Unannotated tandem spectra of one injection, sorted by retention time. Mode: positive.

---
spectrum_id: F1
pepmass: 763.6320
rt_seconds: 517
mzs: [149.0447,167.0559,184.0728,221.0853,225.0426,239.0949,281.0510,285.0095,299.0621,300.0622,301.0609,341.0166,344.9759,355.0695,359.0283,415.0360,429.0880,503.1063,506.1026,507.1024,508.1046,758.2170]
intensities: [73,71,102,57,122,171,132,105,999,57,68,91,173,288,747,424,294,251,50,49,49,470]

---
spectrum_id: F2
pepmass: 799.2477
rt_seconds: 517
mzs: [59.0626,184.0726,239.0935,299.0613,300.0634,301.0604,302.0597,359.0285,361.0246,362.0275,363.0232,391.2839,415.0345,433.0830,503.1094,506.1065,758.2205,763.2137,763.6152,764.1995,796.6798,799.2469]
intensities: [154,26,6,16,8,11,12,11,9,9,7,7,9,11,7,10,15,131,97,118,9,999]

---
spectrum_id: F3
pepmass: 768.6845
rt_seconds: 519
mzs: [88.1132,184.0721,299.0616,300.0617,301.0591,302.0597,310.3114,357.0692,358.0678,359.0253,360.0274,361.0231,361.2752,419.0307,431.0835,433.0878,505.1052,506.1034,507.1035,762.2163,762.5948,768.6797]
intensities: [43,51,55,49,84,23,36,24,24,29,22,41,23,24,47,27,52,36,54,999,107,206]

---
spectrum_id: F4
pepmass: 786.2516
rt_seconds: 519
mzs: [184.0724,185.0757,310.3084,361.2701,505.0997,645.6006,762.2189,762.5997,768.5811,768.6469,768.6769,784.0667,786.2502]
intensities: [431,14,31,13,11,10,250,20,130,17,97,12,999]

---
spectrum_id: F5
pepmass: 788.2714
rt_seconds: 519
mzs: [184.0733,185.0758,762.2177,786.2524,786.5985]
intensities: [449,30,47,368,999]

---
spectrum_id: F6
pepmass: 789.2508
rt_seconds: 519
mzs: [184.0726,185.0767,186.0765,646.6178,647.6483,728.5403,768.5567,770.6632,786.2491,786.5979,786.7239,787.5879,787.6158,787.6659,789.2491]
intensities: [959,96,24,20,20,21,22,28,289,660,22,45,53,189,999]

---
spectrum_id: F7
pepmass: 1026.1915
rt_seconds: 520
mzs: [184.0726,239.0934,534.9662,594.9329,608.9863,683.0013,728.9196,742.9728,786.5972,788.2440,788.6097,788.6663,789.2505,789.6173,789.6691,816.9911,831.0420,905.0603,923.0780,993.1284,1009.1639,1026.1876]
intensities: [18,27,12,18,23,28,28,45,21,34,62,44,68,106,33,91,35,201,27,289,99,999]

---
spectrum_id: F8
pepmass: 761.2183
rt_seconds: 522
mzs: [184.0728,185.0765,299.0609,300.0613,301.0593,302.0571,355.0703,356.0706,360.0282,361.0231,418.0365,429.0869,430.0879,431.0863,432.0859,504.1048,505.1057,506.1058,749.5598,749.6158,749.7460,761.2178]
intensities: [116,16,47,36,32,14,17,16,18,17,15,15,14,24,21,26,37,48,29,28,28,999]

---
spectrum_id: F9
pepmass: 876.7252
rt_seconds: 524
mzs: [184.0720,264.2678,278.2828,293.2105,523.4739,549.4821,551.5043,577.4479,577.5178,603.4597,603.5284,605.4745,626.6232,631.4899,644.6320,658.6081,662.5390,662.6414,789.6224,817.6075,841.6956,859.7006]
intensities: [385,171,139,96,44,321,54,79,152,443,91,214,66,169,717,888,999,138,56,285,109,129]

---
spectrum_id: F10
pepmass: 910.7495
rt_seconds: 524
mzs: [184.0726,549.4868,573.4865,593.4528,595.4680,597.4846,599.4984,603.4677,621.4852,654.4771,817.6031,857.6993,875.7092,876.6757,893.7131]
intensities: [38,33,53,33,88,42,81,44,26,26,66,30,999,939,35]

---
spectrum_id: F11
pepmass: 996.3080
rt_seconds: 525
mzs: [299.0633,355.0683,371.1021,429.0845,445.1223,575.5004,599.4982,601.5146,625.5168,631.4915,637.4803,653.4868,679.4911,875.7190,899.7045,910.7211,917.7084,935.7194,936.6495,952.6115,952.7505,996.3083]
intensities: [21,47,67,27,39,112,34,29,39,48,23,38,59,40,46,115,57,27,28,40,999,252]

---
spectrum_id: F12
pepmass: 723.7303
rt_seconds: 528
mzs: [88.1128,147.1176,301.2163,333.2032,369.3513,370.3542,645.4420,688.5701,701.5468,706.5814,723.7338]
intensities: [41,20,21,128,377,493,24,59,999,27,113]

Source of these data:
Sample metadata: run type: pooled QC
Data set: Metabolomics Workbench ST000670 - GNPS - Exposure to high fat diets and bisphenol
